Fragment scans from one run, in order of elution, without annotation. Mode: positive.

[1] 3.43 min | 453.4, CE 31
{"mass_to_charge": [209.2, 210.3, 226.3, 336.2, 435.4, 436.3],
 "intensity": [10.96, 4.85, 5.89, 7.23, 100.00, 29.79]}

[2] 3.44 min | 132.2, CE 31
{"mass_to_charge": [86.1],
 "intensity": [100.00]}

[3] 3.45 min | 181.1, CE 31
{"mass_to_charge": [133.2, 134.2, 135.1, 136.1, 149.0, 162.0, 163.1],
 "intensity": [49.17, 100.00, 40.01, 5.27, 4.23, 3.50, 4.42]}

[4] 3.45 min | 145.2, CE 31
{"mass_to_charge": [85.1, 86.1, 99.1, 103.0, 127.0],
 "intensity": [100.00, 6.29, 5.21, 4.74, 54.30]}

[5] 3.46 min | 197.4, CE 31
{"mass_to_charge": [97.2, 107.4, 108.2, 119.3, 124.0, 126.1, 134.1, 135.1, 137.2, 138.1, 151.0, 152.2, 154.2, 154.9, 164.2, 165.1, 166.1, 168.2, 169.2, 170.1, 179.1, 180.2],
 "intensity": [2.58, 2.84, 2.64, 10.64, 100.00, 3.36, 4.71, 9.86, 4.41, 4.21, 5.43, 7.09, 7.10, 3.11, 5.78, 7.04, 4.10, 7.26, 13.65, 12.08, 34.64, 17.33]}

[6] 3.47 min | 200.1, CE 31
{"mass_to_charge": [74.2, 100.1, 110.2, 111.1, 114.2, 124.0, 125.1, 126.2, 139.2, 152.2, 154.1, 157.1, 163.2, 167.2, 168.2, 169.2, 171.2, 181.1, 182.1, 183.2],
 "intensity": [8.48, 3.69, 2.49, 2.92, 4.87, 2.73, 4.43, 2.75, 2.39, 2.14, 88.04, 3.93, 2.37, 13.04, 5.72, 4.09, 5.65, 24.56, 100.00, 34.45]}

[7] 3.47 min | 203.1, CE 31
{"mass_to_charge": [114.1, 143.1, 144.2, 154.0, 156.2, 157.1, 158.2, 159.1, 160.0, 168.3, 176.5, 184.1, 185.1, 186.2, 194.1],
 "intensity": [4.81, 2.42, 2.94, 2.75, 16.30, 8.00, 15.22, 100.00, 10.14, 3.20, 4.02, 12.79, 10.00, 6.32, 4.75]}

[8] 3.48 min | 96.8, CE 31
{"mass_to_charge": [55.2, 69.2, 79.1, 97.0],
 "intensity": [44.75, 100.00, 62.26, 30.83]}

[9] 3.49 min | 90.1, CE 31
{"mass_to_charge": [60.5, 61.5, 62.2, 72.1, 73.3],
 "intensity": [6.85, 40.21, 25.81, 100.00, 2.28]}

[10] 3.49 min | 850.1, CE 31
{"mass_to_charge": [631.8, 660.4, 674.0, 723.7, 724.5, 742.7, 752.0, 752.6, 759.6, 760.5, 775.4, 776.1, 779.1, 780.0, 784.9, 785.7, 786.5, 805.6, 809.6, 828.3, 832.1, 837.5],
 "intensity": [30.66, 9.80, 10.22, 22.56, 9.73, 14.82, 50.29, 27.42, 17.14, 9.81, 15.38, 48.36, 17.36, 15.25, 100.00, 26.59, 30.52, 13.73, 35.47, 10.36, 54.05, 20.39]}

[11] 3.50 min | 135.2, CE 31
{"mass_to_charge": [89.1, 107.1, 135.2],
 "intensity": [100.00, 6.27, 5.92]}

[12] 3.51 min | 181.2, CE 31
{"mass_to_charge": [132.3, 133.2, 134.1, 135.1, 136.1, 149.0, 162.0],
 "intensity": [5.68, 60.11, 100.00, 25.81, 2.35, 3.83, 2.99]}

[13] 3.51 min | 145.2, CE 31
{"mass_to_charge": [85.1, 86.2, 99.2, 103.1, 127.1],
 "intensity": [100.00, 6.65, 3.01, 4.53, 47.24]}

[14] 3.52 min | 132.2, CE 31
{"mass_to_charge": [86.2],
 "intensity": [100.00]}

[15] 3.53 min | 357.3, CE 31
{"mass_to_charge": [340.2, 348.6, 349.3],
 "intensity": [81.93, 100.00, 2.25]}

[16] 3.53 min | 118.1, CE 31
{"mass_to_charge": [72.1],
 "intensity": [100.00]}

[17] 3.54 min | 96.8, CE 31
{"mass_to_charge": [55.2, 67.2, 69.2, 77.9, 79.0],
 "intensity": [45.43, 23.01, 100.00, 5.60, 85.84]}

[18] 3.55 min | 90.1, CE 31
{"mass_to_charge": [60.5, 61.1, 62.0, 72.1, 73.1, 90.1],
 "intensity": [3.41, 14.48, 65.67, 100.00, 4.15, 2.58]}

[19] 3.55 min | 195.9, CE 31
{"mass_to_charge": [137.2, 149.1, 151.1, 153.1, 154.2, 163.4, 164.0, 167.2, 177.1, 178.1, 179.0],
 "intensity": [2.47, 2.02, 3.15, 2.00, 4.13, 14.58, 100.00, 2.08, 7.01, 11.11, 3.97]}

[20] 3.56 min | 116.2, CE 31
{"mass_to_charge": [70.1, 84.1],
 "intensity": [100.00, 8.42]}

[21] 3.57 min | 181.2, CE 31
{"mass_to_charge": [132.3, 133.2, 134.1, 135.1, 149.0, 161.0, 162.0, 163.1],
 "intensity": [4.21, 60.84, 100.00, 21.61, 7.13, 2.14, 3.27, 2.11]}

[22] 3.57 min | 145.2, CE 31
{"mass_to_charge": [85.1, 86.1, 99.1, 103.1, 127.0],
 "intensity": [100.00, 5.99, 2.58, 5.47, 47.75]}

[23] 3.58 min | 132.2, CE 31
{"mass_to_charge": [86.1],
 "intensity": [100.00]}

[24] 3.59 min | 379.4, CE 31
{"mass_to_charge": [362.2, 370.7],
 "intensity": [71.14, 100.00]}

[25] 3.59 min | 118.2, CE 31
{"mass_to_charge": [72.1],
 "intensity": [100.00]}

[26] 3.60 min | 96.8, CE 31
{"mass_to_charge": [55.2, 67.2, 69.1, 79.2, 80.1],
 "intensity": [38.18, 8.18, 100.00, 86.67, 9.70]}

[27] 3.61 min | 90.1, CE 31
{"mass_to_charge": [57.2, 61.3, 62.1, 72.1, 73.1],
 "intensity": [2.43, 28.96, 56.30, 100.00, 4.52]}

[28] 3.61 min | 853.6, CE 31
{"mass_to_charge": [298.2, 500.3, 761.8, 776.1, 785.1, 785.8, 811.5, 813.9, 814.8, 817.4, 818.3, 822.8, 823.5, 826.9, 827.5],
 "intensity": [2.35, 7.62, 3.44, 2.27, 2.18, 78.76, 2.18, 7.41, 4.05, 7.27, 3.13, 2.14, 100.00, 6.23, 4.50]}

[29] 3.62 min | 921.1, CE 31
{"mass_to_charge": [500.3, 501.3, 785.8, 817.9, 823.5, 827.0, 829.8, 847.1, 852.5, 853.3, 855.1, 856.4, 881.8, 890.7, 891.4, 892.4, 900.7, 901.6, 902.6, 904.6, 909.6, 910.4],
 "intensity": [10.42, 2.51, 22.77, 2.08, 55.42, 2.80, 2.46, 5.02, 8.56, 100.00, 2.47, 2.13, 5.54, 12.82, 16.99, 2.47, 3.61, 4.73, 4.36, 4.11, 9.95, 6.48]}

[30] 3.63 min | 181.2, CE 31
{"mass_to_charge": [132.3, 133.2, 134.1, 135.1, 149.1, 162.0, 163.1],
 "intensity": [4.17, 64.31, 100.00, 23.12, 9.25, 3.40, 2.43]}

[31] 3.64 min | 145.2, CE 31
{"mass_to_charge": [85.1, 86.2, 99.2, 103.1, 127.1],
 "intensity": [100.00, 6.80, 3.13, 5.08, 50.44]}

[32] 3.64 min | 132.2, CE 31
{"mass_to_charge": [86.1],
 "intensity": [100.00]}

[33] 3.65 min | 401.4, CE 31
{"mass_to_charge": [251.7, 295.7, 383.6, 384.3, 392.7, 393.3],
 "intensity": [3.43, 3.18, 4.41, 74.32, 100.00, 3.78]}

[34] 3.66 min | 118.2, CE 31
{"mass_to_charge": [72.1, 100.1],
 "intensity": [100.00, 2.53]}

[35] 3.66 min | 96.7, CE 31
{"mass_to_charge": [55.3, 65.0, 66.9, 68.2, 69.2, 79.2, 81.2, 97.1],
 "intensity": [32.32, 8.59, 3.80, 11.45, 100.00, 26.95, 8.46, 15.65]}

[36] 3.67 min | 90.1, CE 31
{"mass_to_charge": [61.0, 62.0, 72.1, 73.2, 90.1],
 "intensity": [24.49, 65.97, 100.00, 5.23, 2.32]}

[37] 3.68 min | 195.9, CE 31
{"mass_to_charge": [135.2, 138.1, 149.1, 151.0, 154.2, 163.9, 177.1, 178.0, 179.1],
 "intensity": [2.05, 2.75, 2.27, 2.52, 3.23, 100.00, 7.42, 8.81, 2.15]}

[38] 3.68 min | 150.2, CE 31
{"mass_to_charge": [104.2, 107.2, 108.2, 121.0, 122.1, 123.1, 130.1, 131.1, 132.1, 133.1, 150.1],
 "intensity": [5.80, 49.10, 2.22, 12.37, 18.02, 37.72, 8.04, 75.68, 100.00, 45.80, 21.29]}

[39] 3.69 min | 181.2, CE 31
{"mass_to_charge": [132.2, 133.1, 134.1, 135.1, 149.0, 162.0, 163.1],
 "intensity": [3.54, 54.00, 100.00, 24.33, 7.29, 3.46, 2.80]}

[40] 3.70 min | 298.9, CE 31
{"mass_to_charge": [149.2, 150.1, 212.0, 281.1],
 "intensity": [5.36, 100.00, 7.24, 2.66]}

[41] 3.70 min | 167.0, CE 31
{"mass_to_charge": [120.1, 121.1, 123.2, 135.0, 138.1, 139.1, 148.0, 149.1, 150.2],
 "intensity": [100.00, 17.54, 3.30, 19.78, 6.92, 4.68, 3.52, 14.72, 20.28]}

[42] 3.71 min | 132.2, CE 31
{"mass_to_charge": [86.1, 132.2],
 "intensity": [100.00, 3.07]}

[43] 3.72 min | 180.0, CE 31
{"mass_to_charge": [119.2, 121.2, 132.2, 133.1, 134.1, 135.1, 138.2, 151.1, 152.3, 161.1, 162.2, 163.1],
 "intensity": [5.34, 6.12, 19.76, 100.00, 96.09, 15.23, 2.53, 2.64, 3.07, 39.04, 16.26, 94.53]}

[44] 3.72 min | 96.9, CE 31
{"mass_to_charge": [55.2, 69.2, 78.0, 79.2],
 "intensity": [34.06, 100.00, 6.21, 94.38]}

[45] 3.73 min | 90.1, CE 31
{"mass_to_charge": [57.3, 58.2, 61.3, 62.1, 72.1, 73.2, 90.2],
 "intensity": [5.90, 2.39, 24.88, 63.18, 100.00, 7.22, 3.35]}

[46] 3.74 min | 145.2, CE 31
{"mass_to_charge": [85.1, 86.1, 99.1, 103.1, 127.0],
 "intensity": [100.00, 6.90, 2.68, 4.63, 47.36]}

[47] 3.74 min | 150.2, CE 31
{"mass_to_charge": [93.2, 103.1, 104.1, 105.1, 107.1, 109.2, 121.1, 122.1, 123.2, 130.2, 131.1, 132.1, 133.2, 150.2],
 "intensity": [2.57, 3.49, 16.55, 2.01, 11.27, 2.20, 21.48, 23.51, 73.39, 15.01, 85.21, 100.00, 62.99, 21.73]}

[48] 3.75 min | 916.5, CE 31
{"mass_to_charge": [543.4, 562.2, 579.3, 633.3, 672.1, 689.2, 690.2, 698.4, 699.2, 707.2, 708.4, 723.6, 743.6, 799.9, 800.7, 835.1, 842.9, 848.6, 849.4, 850.3, 858.8, 885.2],
 "intensity": [15.01, 18.48, 37.65, 13.50, 14.45, 32.91, 55.37, 15.10, 24.28, 98.49, 25.83, 15.10, 76.95, 100.00, 88.09, 42.85, 75.34, 82.81, 71.53, 23.77, 16.76, 35.91]}

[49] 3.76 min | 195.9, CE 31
{"mass_to_charge": [133.1, 135.1, 138.2, 149.1, 150.1, 151.1, 154.1, 163.9, 167.1, 168.1, 177.0, 178.1, 179.1],
 "intensity": [3.35, 2.30, 2.09, 2.60, 2.12, 2.82, 4.15, 100.00, 6.90, 2.35, 6.17, 9.12, 5.57]}

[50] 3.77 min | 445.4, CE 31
{"mass_to_charge": [229.7, 251.7, 273.6, 295.7, 317.6, 339.5, 384.2, 392.7, 415.0, 428.3, 436.7],
 "intensity": [4.24, 8.00, 5.25, 6.43, 2.65, 2.56, 2.04, 3.56, 2.28, 100.00, 48.12]}

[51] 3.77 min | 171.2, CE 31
{"mass_to_charge": [72.1, 89.1, 124.1, 153.0],
 "intensity": [12.34, 100.00, 2.26, 2.83]}

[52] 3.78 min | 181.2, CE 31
{"mass_to_charge": [132.3, 133.2, 134.1, 135.1, 149.1, 160.9, 162.1, 163.1],
 "intensity": [4.43, 57.08, 100.00, 21.84, 11.28, 2.28, 3.85, 2.84]}

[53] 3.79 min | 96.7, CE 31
{"mass_to_charge": [55.1, 69.1, 79.1, 96.4],
 "intensity": [29.88, 100.00, 71.68, 17.24]}

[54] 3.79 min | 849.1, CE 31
{"mass_to_charge": [416.3, 544.2, 551.2, 562.2, 579.2, 632.9, 633.7, 641.9, 642.6, 672.4, 689.3, 690.2, 691.2, 698.8, 699.7, 707.2, 708.4, 748.2, 767.5, 784.4, 837.0, 837.7],
 "intensity": [12.05, 12.35, 12.19, 23.91, 36.06, 20.29, 27.51, 29.96, 25.54, 16.76, 24.52, 49.63, 12.34, 100.00, 17.79, 69.43, 18.47, 23.79, 56.10, 12.37, 35.03, 13.82]}

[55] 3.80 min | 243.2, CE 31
{"mass_to_charge": [172.1, 173.1, 198.1, 199.3, 200.1, 201.2, 216.2, 225.4, 226.0, 227.1, 243.1],
 "intensity": [100.00, 11.63, 82.32, 16.05, 70.07, 7.97, 19.14, 4.91, 27.05, 2.61, 16.13]}

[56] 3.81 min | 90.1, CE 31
{"mass_to_charge": [61.1, 61.9, 72.1, 73.1, 90.2],
 "intensity": [14.12, 61.33, 100.00, 5.66, 2.30]}

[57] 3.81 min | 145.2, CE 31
{"mass_to_charge": [85.1, 86.2, 99.1, 103.2, 127.1],
 "intensity": [100.00, 6.38, 4.21, 5.08, 55.86]}

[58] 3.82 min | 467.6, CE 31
{"mass_to_charge": [177.0, 221.2, 229.5, 251.6, 265.1, 273.6, 295.7, 317.4, 405.5, 414.9, 437.0, 450.3, 458.7],
 "intensity": [2.16, 3.93, 5.80, 7.58, 3.28, 11.97, 9.09, 5.55, 4.21, 5.73, 5.14, 100.00, 55.37]}

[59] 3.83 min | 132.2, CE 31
{"mass_to_charge": [86.2],
 "intensity": [100.00]}

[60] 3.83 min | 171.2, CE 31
{"mass_to_charge": [72.1, 89.1, 124.1, 125.1, 135.2, 153.1],
 "intensity": [11.42, 100.00, 4.53, 7.05, 2.86, 7.33]}

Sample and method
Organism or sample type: Rattus norvegicus
MS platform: Thermo Q Exactive Orbitrap
Material: brain tissue
Method: positive mode, reversed phase C18-PFP
This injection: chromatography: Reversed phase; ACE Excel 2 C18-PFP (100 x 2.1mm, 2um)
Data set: Cocaine administration and withdrawal
